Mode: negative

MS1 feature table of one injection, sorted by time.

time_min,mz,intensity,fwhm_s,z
18.54,537.712,5.2e0,4,-
18.54,105.938,5.1e0,2,-
18.54,454.774,5.1e0,3,-
18.54,118.944,4.5e0,4,-
18.54,178.846,4.4e0,5,-
18.54,143.895,2.0e0,4,-
18.55,146.935,3.1e1,19,-
18.55,643.631,3.0e0,4,-
18.55,790.519,2.0e0,5,-
18.56,173.867,2.9e1,10,-
18.56,263.861,2.4e1,5,-
18.56,117.928,5.8e0,4,-
18.56,548.716,3.0e0,5,-
18.57,115.918,8.1e0,8,-
18.58,190.924,3.3e1,8,-
18.58,161.890,7.1e0,6,-
18.58,845.551,3.0e0,5,-
18.59,217.858,2.2e1,3,-
18.59,134.988,1.3e1,7,-
18.59,570.712,8.1e0,6,-
18.59,252.821,6.8e0,4,-
18.59,512.724,3.0e0,3,-
18.60,116.929,1.3e1,5,-
18.60,234.909,5.9e0,3,-
18.60,202.871,2.0e0,3,-
18.60,447.778,2.0e0,4,-
18.61,103.920,1.8e1,4,-
18.61,160.887,1.1e1,7,-
18.61,105.935,7.1e0,6,-
18.61,134.859,5.1e0,3,-
18.61,129.882,5.1e0,8,-
18.61,216.814,3.0e0,4,-
18.62,206.967,2.0e1,7,-
18.62,340.838,3.0e0,4,-
18.62,506.731,2.0e0,4,-
18.63,352.838,1.2e1,7,-
18.64,118.991,8.9e0,5,-
18.64,303.851,7.1e0,4,-
18.64,210.946,7.1e0,3,-
18.64,290.806,4.1e0,5,-
18.64,230.871,4.1e0,6,-
18.64,541.714,4.1e0,5,-
18.64,130.893,3.0e0,5,-
18.65,129.930,3.0e0,3,-
18.65,417.773,3.0e0,4,-
18.66,145.931,1.6e1,6,-
18.66,136.900,4.1e0,4,-
18.66,103.946,3.0e0,3,-
18.67,174.876,1.8e1,13,-
18.67,152.900,1.3e1,4,-
18.67,160.891,1.1e1,5,-
18.68,176.845,4.1e0,5,-
18.70,103.916,1.3e1,13,-
18.70,262.852,1.1e1,4,-
18.70,100.928,6.1e0,10,-
18.70,401.793,5.1e0,6,-
18.71,190.927,2.6e1,3,-
18.71,182.896,4.1e0,5,-
18.72,134.987,1.6e1,11,-
18.72,534.727,4.1e0,5,-
18.73,217.858,2.4e1,7,-
18.73,183.010,1.8e1,6,-
18.75,173.870,2.5e1,5,-
18.75,477.746,2.0e0,4,-
18.76,105.931,6.1e0,7,-
18.76,162.890,1.5e1,6,-
18.76,178.973,1.2e1,4,-
18.76,158.895,7.1e0,3,-
18.76,146.889,6.7e0,5,-
18.77,352.846,1.3e1,3,-
18.77,161.897,7.6e0,4,-
18.77,229.021,6.4e0,4,-
18.77,174.955,5.1e0,3,-
18.77,159.878,4.1e0,4,-
18.77,215.823,3.0e0,3,-
18.78,206.971,2.2e1,7,-
18.78,105.936,5.1e0,4,-
18.78,252.824,3.0e0,6,-
18.79,488.760,4.1e0,4,-
18.79,189.867,2.0e0,3,-
18.80,152.898,1.4e1,5,-
18.81,104.926,5.1e0,6,-
18.82,270.860,5.1e0,3,-
18.82,164.890,7.7e0,4,-
18.82,235.921,3.0e0,5,-
18.83,162.981,1.5e1,7,-
18.85,156.902,7.1e0,4,-
18.85,134.853,4.1e0,4,-
18.86,145.879,2.0e0,4,-
18.87,118.990,8.9e0,9,-
18.87,210.937,3.0e0,2,-
18.87,144.895,4.1e0,5,-
18.88,207.962,3.0e0,4,-
18.89,178.976,1.2e1,4,-
18.90,100.930,7.1e0,8,-
18.90,134.863,4.1e0,3,-
18.90,584.669,3.0e0,4,-
18.90,500.788,2.0e0,5,-
18.91,250.821,3.0e0,5,-
18.91,188.934,3.0e0,3,-
